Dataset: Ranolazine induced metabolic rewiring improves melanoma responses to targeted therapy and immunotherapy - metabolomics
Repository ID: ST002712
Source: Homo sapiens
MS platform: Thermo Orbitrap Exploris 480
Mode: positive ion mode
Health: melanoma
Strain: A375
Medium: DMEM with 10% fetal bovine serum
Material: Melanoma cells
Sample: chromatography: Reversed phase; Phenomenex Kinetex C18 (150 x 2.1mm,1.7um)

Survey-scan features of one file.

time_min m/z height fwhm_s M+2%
3.56 676.421 1.0e6 2 11
3.56 80.050 1.9e7 1 -
3.56 81.045 4.0e6 2 -
3.56 85.076 2.1e6 2 -
3.58 124.087 3.0e6 2 -
3.59 80.050 1.8e7 2 -
3.59 83.060 2.7e6 3 -
3.60 369.352 1.8e6 7 4
3.60 782.567 1.3e6 11 12
3.61 80.050 1.7e7 1 -
3.62 80.050 1.5e7 1 -
3.64 80.050 2.0e7 2 -
3.64 81.045 2.8e6 3 -
3.64 124.087 1.9e6 2 -
3.64 99.055 1.5e6 1 -
3.66 80.050 1.7e7 2 -
3.66 113.071 1.9e6 2 -
3.66 776.233 1.4e6 4 51
3.67 80.050 2.0e7 1 -
3.68 80.050 1.8e7 1 -
3.70 124.087 3.2e6 3 -
3.70 99.055 2.5e6 2 -
3.71 80.050 2.4e7 2 -
3.71 81.045 3.9e6 1 -
3.71 113.071 2.5e6 1 -
3.72 80.050 3.0e7 1 -
3.73 80.050 2.5e7 1 -
3.73 614.405 8.3e6 3 9
3.74 676.421 3.6e6 3 11
3.74 640.421 1.3e6 3 -
3.74 80.050 3.0e7 1 -
3.74 113.071 1.5e6 1 -
3.74 80.050 3.4e7 1 -
3.75 80.050 4.7e7 1 -
3.75 391.284 4.9e6 4 3
3.76 90.977 1.3e6 1 -
3.76 80.050 5.9e7 2 -
3.76 619.361 6.3e6 4 8
3.76 83.060 5.4e6 2 -
3.76 81.045 3.3e6 4 -
3.76 124.087 3.3e6 2 -
3.76 113.071 2.4e6 4 -
3.76 99.055 1.9e6 1 -
3.76 101.071 1.5e6 2 -
3.76 128.118 1.5e6 1 -
3.76 87.092 1.5e6 1 -
3.77 413.266 7.0e6 2 3
3.77 144.982 4.4e6 2 -
3.77 74.096 2.2e6 2 -
3.77 642.437 2.1e6 1 10
3.77 69.045 1.3e6 2 -
3.77 226.951 5.9e6 2 1
3.77 90.977 2.9e6 1 -
3.77 425.215 2.7e6 2 4
3.77 102.128 2.6e6 2 -
3.77 362.926 1.7e6 2 -
3.77 158.964 1.5e6 2 -
3.77 294.939 1.0e6 2 -
3.78 247.167 7.9e6 1 -
3.78 635.335 5.0e6 2 5
3.78 782.567 3.0e6 2 9
3.78 430.914 1.6e6 1 -
3.78 429.240 1.4e6 2 7
3.78 808.583 1.2e6 2 -
3.78 146.980 4.6e6 2 -
3.78 118.086 2.5e6 1 -
3.78 140.068 1.5e6 1 -
3.79 760.585 7.7e6 4 11
3.79 786.601 3.0e6 4 -
3.79 223.988 2.5e6 2 -
3.79 734.570 1.5e6 4 -
3.79 746.570 1.0e6 3 -
3.79 80.050 1.4e8 1 -
3.79 80.050 1.2e8 1 -
3.79 98.512 4.0e6 1 -
3.80 109.023 4.8e6 1 104
3.80 80.050 8.1e7 1 -
3.80 113.964 1.7e7 1 8
3.80 88.509 7.9e6 1 56
3.80 99.512 5.6e6 1 -
3.80 130.522 3.8e6 1 -
3.80 100.510 1.9e6 1 -
3.80 156.990 1.1e6 1 -
3.81 407.756 1.2e7 2 -
3.81 90.507 1.1e7 1 -
3.81 139.988 6.2e6 1 39
3.81 94.045 5.7e6 1 -
3.81 68.993 5.3e6 1 -
3.81 186.981 5.2e6 2 14
3.81 109.522 4.7e6 2 -
3.81 420.764 4.7e6 2 -
3.81 91.505 3.7e6 2 -
3.81 102.034 3.6e6 1 -
3.81 195.993 2.5e6 3 -
3.81 119.014 2.5e6 2 -
3.81 89.008 2.2e6 2 -
3.81 181.988 1.9e6 2 -
3.81 415.261 1.8e6 2 -
3.81 140.996 1.7e6 2 -
3.81 480.721 1.7e6 2 -
3.81 109.524 1.6e6 3 -
3.81 400.748 1.4e6 2 -
3.81 98.014 1.2e6 2 -
3.81 188.000 1.1e6 3 -
3.81 411.740 1.1e6 2 -
3.81 493.729 1.0e6 2 -
3.81 110.020 2.6e8 2 -
3.81 89.507 1.4e8 2 -
3.81 182.985 7.9e7 3 13
3.81 111.020 6.3e7 1 6
3.81 141.959 3.4e7 3 3
3.81 112.018 2.6e7 3 -
3.81 287.889 1.1e7 2 7
3.81 205.017 1.1e7 2 38
3.81 163.991 1.0e7 2 14
3.81 328.915 9.1e6 2 10
3.81 131.534 7.9e6 3 -
3.81 110.520 6.0e6 3 -
3.81 111.522 6.0e6 3 -
3.81 112.528 5.9e6 1 -
3.81 99.014 4.1e6 2 -
3.81 159.969 4.0e6 3 -
3.81 110.519 3.6e6 2 -
3.81 132.531 3.2e6 3 -
3.81 112.520 2.0e6 3 -
3.81 139.963 2.0e6 3 -
3.81 183.986 1.8e6 2 -
3.81 146.980 1.4e6 4 -
3.81 285.893 1.3e6 3 -
3.81 224.012 1.2e6 3 -
3.81 200.000 1.0e6 3 -
3.82 111.020 6.2e7 3 6
3.82 154.990 4.4e7 3 4
3.82 110.522 2.4e7 2 -
3.82 130.533 9.1e6 3 -
3.82 90.008 8.8e6 3 -
3.82 90.007 3.2e6 4 -
3.82 152.995 2.7e6 3 -
3.82 77.999 2.4e6 3 -
3.82 105.520 1.6e6 3 -
3.82 209.013 1.4e6 3 -
3.82 200.996 1.3e6 3 -
3.82 112.518 1.2e6 4 -
3.82 155.991 1.1e6 2 -
3.82 167.013 1.1e6 1 -
3.82 97.969 1.1e6 3 -
3.82 119.029 1.0e6 2 -
3.82 137.987 1.0e6 2 -
3.82 98.512 7.3e7 1 -
3.82 154.990 4.6e7 2 4
3.82 113.964 3.0e7 2 5
3.82 109.023 1.6e7 2 -
3.82 88.509 7.6e6 2 -
3.82 99.512 7.5e6 4 -
3.82 118.528 7.4e6 4 -
3.82 68.993 5.3e6 2 -
3.82 111.519 4.1e6 5 -
3.82 138.995 2.8e6 2 -
3.82 99.012 1.5e6 2 -
3.82 90.005 1.3e6 4 -
3.82 227.408 1.3e6 2 -
3.82 305.899 1.0e6 2 -
3.82 326.920 1.0e6 2 -
3.83 112.528 7.0e6 2 -
3.83 102.034 1.6e7 1 -
3.83 90.507 8.5e6 3 -
3.83 97.515 4.0e6 4 -
3.83 131.974 1.8e6 4 -
3.83 89.507 1.3e8 4 -
3.83 82.537 2.9e6 5 -
3.83 227.410 1.2e6 4 -
3.83 151.035 1.1e6 4 -
3.83 91.006 1.0e6 5 -
3.84 73.532 3.0e6 2 -
3.84 110.023 1.2e6 4 -
3.84 95.044 1.2e6 4 -
3.85 94.045 1.0e7 4 -
3.85 125.986 4.2e6 2 -
3.85 102.536 2.3e6 3 -
3.85 94.546 1.1e6 4 -
3.85 98.512 5.8e7 2 -
3.85 102.034 2.6e7 1 -
3.85 81.521 1.4e7 2 -
3.85 90.526 8.3e6 4 -
3.85 167.013 4.0e6 4 -
3.85 122.547 3.7e6 4 -
3.85 271.917 1.4e6 4 -
3.85 110.542 1.1e6 5 -
3.86 172.956 2.0e6 4 -
3.86 202.078 1.2e6 8 -
3.86 88.509 3.2e6 2 -
3.87 98.512 2.6e7 1 -
3.87 111.020 2.1e7 1 -
3.88 81.521 1.2e7 1 -
3.88 80.050 1.1e7 1 -
3.88 172.956 3.1e6 2 -
3.88 68.993 1.1e6 1 -
3.89 102.034 2.4e7 4 -
3.89 81.521 9.5e6 2 -
3.89 113.964 9.2e6 4 -
